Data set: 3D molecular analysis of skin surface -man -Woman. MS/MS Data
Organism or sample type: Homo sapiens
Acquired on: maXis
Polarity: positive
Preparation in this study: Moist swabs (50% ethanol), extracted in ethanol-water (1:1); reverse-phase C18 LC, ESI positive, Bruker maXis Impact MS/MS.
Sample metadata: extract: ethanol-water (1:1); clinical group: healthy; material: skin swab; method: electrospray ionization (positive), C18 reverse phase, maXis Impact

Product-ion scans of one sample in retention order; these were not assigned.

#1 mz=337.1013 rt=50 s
128.1020;23 189.0793;40 213.1247;18 223.0917;30 227.0421;26
233.9527;27 240.8742;22 244.9939;19 277.2237;26 293.0384;22
293.0691;15 303.3004;29 335.2189;23 337.1036;100

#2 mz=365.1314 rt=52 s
227.9576;71 275.1496;100 310.0025;84 316.9906;87 330.3064;91
362.1515;42

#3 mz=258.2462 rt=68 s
145.1271;77 174.9863;41 184.0012;52 201.1858;50 216.0108;61
216.2039;66 227.1498;100 256.2989;50

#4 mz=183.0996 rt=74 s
91.1054;19 92.8999;20 95.9732;21 97.9712;24 113.9626;36
141.9595;52 151.0341;18 152.9579;21 155.0797;17 159.9721;43
164.8636;18 165.0579;15 181.0755;18 183.0970;100

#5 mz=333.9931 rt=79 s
149.0588;100 177.0087;73 218.8721;76 262.9950;64 288.0405;82
291.0310;96

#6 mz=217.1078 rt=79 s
175.0729;35 176.9345;26 217.1067;100

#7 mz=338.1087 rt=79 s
128.9433;48 135.8243;42 159.1384;54 204.9805;51 222.0459;58
257.2362;41 268.2564;65 275.9751;60 281.1239;53 301.8836;47
321.3209;44 338.1082;100

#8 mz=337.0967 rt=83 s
151.0758;73 160.0741;90 169.0918;98 183.0953;88 222.9044;79
225.0998;81 228.9172;98 244.9931;83 251.0212;96 311.0653;100
320.3019;96 323.1365;77 333.9264;69 334.2210;71

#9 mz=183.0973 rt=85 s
111.0850;100 113.9584;33 123.1033;80 124.0636;13 140.9615;87
141.9575;96 141.9770;67 159.9708;69 161.8087;22

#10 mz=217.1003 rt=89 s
158.9628;24 177.9395;31 215.0845;33 217.1017;100

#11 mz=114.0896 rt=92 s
94.0256;41 114.0913;100

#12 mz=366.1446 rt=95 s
146.8562;62 182.0893;79 199.0993;100 201.9403;10 240.8214;40
255.0832;50 283.1402;66 337.1089;81 345.2297;60 363.2506;79
364.2224;24

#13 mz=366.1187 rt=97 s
159.1135;32 181.1961;77 213.2030;85 254.8258;100 286.2299;68
305.6688;36 341.2437;49 361.1333;100 364.1465;34

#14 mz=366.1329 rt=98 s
90.0333;32 135.0531;68 179.0643;85 185.2072;69 189.9969;71
201.2281;62 222.8655;9 274.9381;26 301.3585;55 317.7243;49
325.2433;60 332.2986;60 355.0391;100 364.3742;45

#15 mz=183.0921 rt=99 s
89.9389;59 95.0610;73 97.9678;86 101.9481;70 124.9675;78
130.9674;54 141.9607;81 142.9716;100 156.1424;56 157.0739;78
159.9607;37 165.0860;83

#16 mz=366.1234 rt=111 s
147.9946;77 160.9643;75 186.0101;30 213.0812;49 286.2402;62
318.9144;51 323.2297;100 350.2853;21

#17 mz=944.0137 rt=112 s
97.9351;57 215.1927;57 251.9998;85 341.9208;60 376.9352;81
400.9670;49 480.4977;96 485.1905;51 616.9755;100 730.7422;72
760.8038;68 769.7455;87 928.8186;36 941.7533;64

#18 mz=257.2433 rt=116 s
93.0689;100 149.1299;96 159.1412;89 163.1432;72 191.9418;91
207.0923;78 213.1073;83 215.0322;78 225.2163;65 233.0341;81
239.1474;56 240.1518;76 251.7249;52 255.2233;57

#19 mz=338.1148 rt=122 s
144.0909;61 156.1426;50 263.0182;44 271.0319;69 302.1404;68
313.3655;24 331.2261;74 338.1144;100

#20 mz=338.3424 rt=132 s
117.0923;65 160.1420;100 223.0974;73 225.1176;67 241.0222;73
242.9573;76 261.8958;61 310.1145;51 313.1537;74 323.2222;65

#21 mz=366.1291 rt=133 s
105.0358;70 123.1253;55 227.0597;85 233.1523;36 233.2313;23
314.0664;87 316.8839;51 325.9651;75 329.1206;62 335.9950;45
336.4110;75 343.9880;74 344.0250;100 362.8825;45

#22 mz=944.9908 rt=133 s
339.8880;33 474.0485;9 570.0275;27 636.1949;45 775.2872;64
776.5790;100 826.7274;39 830.4686;38 908.3316;45 941.0005;59
944.9806;68

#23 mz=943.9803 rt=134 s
334.2972;100 349.3989;66 612.6860;56 659.3495;69 746.2155;67
780.5002;50 781.3623;58 789.1763;58 807.8090;73 852.0301;58
880.0504;48 897.3342;62 922.0120;61 941.1781;67

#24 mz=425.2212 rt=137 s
149.0596;84 188.0872;100 291.0692;61 328.9518;59 354.1142;51
357.1056;86 360.2040;65 365.1277;86 366.1248;80 372.2436;69
387.3510;82 405.2231;55 406.4661;86

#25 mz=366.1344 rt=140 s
162.8840;45 163.0364;11 223.0975;56 244.1564;51 271.1267;67
289.1399;62 338.8618;24 341.2217;60 347.7863;100 364.3289;55

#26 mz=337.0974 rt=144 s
226.1282;21 244.9906;31 263.0148;17 298.0681;23 321.3000;21
331.0158;14 335.3609;31 337.1024;100

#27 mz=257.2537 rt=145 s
103.0767;69 111.0809;62 135.0394;78 136.1217;72 166.9660;71
189.9753;64 199.0912;62 201.1828;100 211.0523;45 212.0800;74
223.1274;71 231.0484;50 231.9902;78 254.8991;66

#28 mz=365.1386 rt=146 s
144.0097;81 162.9197;11 187.2174;57 243.0941;72 251.0907;100
253.1861;60 285.8901;43 303.9733;55 313.7074;28 349.0683;75

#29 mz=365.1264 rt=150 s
209.0332;68 230.0361;61 240.0749;69 241.0072;68 242.8740;63
246.7605;100 262.0412;95 275.7644;81 285.0664;61 292.1194;86
308.3476;69 322.8578;81 341.9873;81 345.1231;76

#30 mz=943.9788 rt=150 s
140.0392;68 265.1369;56 425.2163;84 500.2114;80 557.9193;88
731.1787;46 768.8574;60 806.3801;78 825.0078;100 829.0259;64
893.6730;58 923.5193;58 939.9286;72 942.2183;56

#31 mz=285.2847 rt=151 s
103.0747;79 176.9852;81 180.9766;79 193.0215;94 203.0905;89
245.0001;77 247.2327;91 260.0986;70 265.2372;91 267.1694;83
269.1543;100 283.0870;98 283.1908;91 283.2678;74

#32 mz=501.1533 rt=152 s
225.1059;78 266.1878;6 270.9795;34 299.1552;41 302.9019;44
309.0643;45 406.0526;25 501.1576;100

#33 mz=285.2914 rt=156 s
97.1035;68 127.1664;17 172.0524;43 183.0924;48 213.1012;34
218.8929;9 223.0052;66 226.9039;77 243.2365;58 244.9904;77
267.1495;52 268.1619;40 281.9257;54 283.1476;100

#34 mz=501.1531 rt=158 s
139.0376;22 163.0391;22 181.0945;17 223.1007;16 280.0378;24
299.1511;17 303.0822;19 345.0897;24 357.1055;24 374.1313;26
419.2369;18 448.1985;18 463.8047;19 501.1540;100

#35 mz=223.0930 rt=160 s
101.9482;29 105.0359;32 115.0873;32 118.9237;29 159.9683;39
172.1178;37 177.1626;21 183.9176;34 200.9827;32 204.0473;41
207.1352;31 208.1418;30 221.0687;35 223.0942;100

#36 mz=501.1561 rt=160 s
127.0386;32 211.0637;23 214.0293;28 223.0975;34 259.0338;26
298.2331;39 370.1187;23 387.0958;28 438.1382;34 438.8217;24
461.1591;26 471.7940;30 499.1933;38 501.1563;100

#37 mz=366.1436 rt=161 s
96.9782;44 140.0674;67 147.0012;47 150.1477;91 167.0664;61
226.0954;74 243.1012;53 255.1248;68 307.8583;44 322.1500;25
364.2646;58 366.1429;100

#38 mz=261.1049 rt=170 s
92.8788;45 145.0671;51 153.0022;43 169.0607;82 177.0883;66
181.1183;43 182.1134;36 202.0562;57 203.0675;69 211.0549;100
223.0885;75 223.1241;72 227.1258;61 253.1414;28

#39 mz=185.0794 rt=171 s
109.0304;38 112.0183;35 121.0997;36 121.9422;39 123.9195;34
125.0640;29 139.1148;29 141.0649;39 153.0437;40 154.0627;35
181.9523;33 182.0490;37 183.0928;27 185.0821;100

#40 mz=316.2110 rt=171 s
102.0868;31 105.0317;35 139.0374;34 149.0601;56 169.0514;33
171.0566;36 181.0487;42 194.0568;38 227.1048;33 245.1151;40
279.1389;37 297.1237;32 309.0079;34 316.2086;100

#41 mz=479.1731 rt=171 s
77.8773;43 152.0490;41 158.0307;50 166.0720;44 167.0739;43
170.0611;46 197.0740;50 209.0820;46 227.0958;41 281.0991;100
281.1443;48 293.1028;43 347.1406;42 383.1272;50

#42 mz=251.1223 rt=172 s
118.0031;19 155.0129;15 165.0734;15 169.9704;14 173.0226;13
180.0273;14 188.0870;17 194.0154;13 207.9955;16 208.0644;15
209.9549;14 211.9790;14 233.0797;17 251.1235;100

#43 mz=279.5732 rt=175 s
131.0883;65 159.0961;74 173.0986;86 184.1148;83 193.1072;100
202.0424;80 214.0439;71 239.2305;72 257.0709;95 258.0899;83
260.0184;72 262.1474;83 268.1723;72 277.0912;74

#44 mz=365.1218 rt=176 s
177.0911;34 194.0248;100 221.0303;28 234.9461;36 236.1221;32
244.7726;25 248.0093;30 251.0906;28 278.9994;30 283.1371;34
313.0413;26 327.2173;30 330.1944;30 363.1750;28

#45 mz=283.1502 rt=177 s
103.0765;36 151.0976;19 161.0979;23 173.1349;19 189.0899;19
205.1346;19 206.0650;22 208.0469;20 209.0385;22 218.0809;27
235.0190;19 263.0823;22 281.1339;40 283.1516;100

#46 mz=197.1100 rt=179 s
123.0436;38 125.0209;33 181.0674;38 190.1397;19 197.1138;100

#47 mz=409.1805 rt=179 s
137.0615;71 189.0739;84 215.9877;84 227.0842;85 238.0346;98
239.1262;74 253.0690;84 290.0547;100 317.0512;71 326.0269;79
361.9853;75 372.0668;93 373.2040;75 389.6693;84

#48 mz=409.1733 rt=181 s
91.0561;32 123.0482;53 133.1082;34 136.0544;28 233.0919;47
252.0883;30 261.1429;31 312.1370;39 316.0595;47 321.1647;34
322.8791;33 342.2411;31 368.2718;31 409.1745;100

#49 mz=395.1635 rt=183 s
130.9993;36 144.0717;31 186.1431;27 188.9971;23 202.1243;35
210.1045;30 225.0012;27 227.1049;26 227.1259;35 243.0536;19
255.9996;29 293.1371;30 310.0831;42 393.2089;100

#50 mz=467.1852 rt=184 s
163.0721;15 184.0500;16 195.0287;15 205.0124;15 214.0585;14
225.0939;16 265.1302;14 284.1394;15 293.1440;22 309.0048;12
408.3017;13 412.0909;12 422.1556;13 467.1866;100

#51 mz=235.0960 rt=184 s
103.0565;37 149.0984;31 194.0235;100 198.8749;15 213.0289;47
213.0812;7 214.9913;34 219.0611;10 233.0815;34 233.1213;39
235.0971;36

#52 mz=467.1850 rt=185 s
110.9698;9 131.0495;17 155.0427;9 195.8328;10 199.0770;13
234.9919;8 247.7430;10 281.1312;8 336.0795;9 339.1038;11
375.0363;11 445.8880;9 447.4654;9 467.1848;100

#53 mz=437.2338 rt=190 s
165.0530;83 181.1240;88 243.0849;71 263.0377;75 267.1611;78
271.0418;75 277.0350;100 283.0268;81 286.0349;75 309.1588;76
310.0764;81 337.9980;71 350.0769;88 429.1859;88

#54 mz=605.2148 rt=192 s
195.8023;30 267.1597;30 325.1040;32 330.7048;48 337.1167;29
344.0700;30 347.1409;28 365.1428;33 421.0442;28 442.1598;29
496.9536;30 561.0781;28 602.2335;40 603.2057;100

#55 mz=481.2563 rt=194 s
181.0554;63 253.0814;34 267.1530;35 271.1058;34 285.2778;34
315.1202;53 316.1201;34 321.1288;44 331.2150;36 334.2320;37
426.2219;49 433.1531;34 451.1864;37 481.2613;100

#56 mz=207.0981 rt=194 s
111.0767;79 119.0866;64 125.0877;100 135.0787;91 147.0807;49
150.1037;70 159.7997;75 173.1299;100 189.0764;98 191.1539;40

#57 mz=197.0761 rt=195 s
109.0679;43 132.8441;30 136.1007;36 138.9553;33 144.0574;33
170.0586;30 172.1361;28 173.0120;34 177.0566;36 178.1521;36
179.1044;38 190.8265;30 195.1287;29 197.0799;100

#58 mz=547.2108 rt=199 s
121.1041;26 301.9222;23 309.1586;27 323.1353;26 350.1585;34
364.1086;30 364.6786;35 426.6658;26 499.0540;26 518.6555;24
544.7027;23 545.1967;45 545.2775;27 547.2110;100

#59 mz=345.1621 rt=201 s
105.0355;87 110.0365;43 133.0644;73 137.0599;41 163.0744;87
179.0670;49 181.0494;100 182.0473;42 265.1007;58 291.1977;57
303.0886;44 307.1528;42 325.0908;50 327.1671;47

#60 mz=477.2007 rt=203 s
98.9757;28 106.9867;33 125.0609;27 148.0404;25 193.0516;28
211.0838;28 224.0825;28 251.1061;30 258.8735;29 283.1435;29
443.1305;31 451.1691;33 469.1731;32 475.1224;100
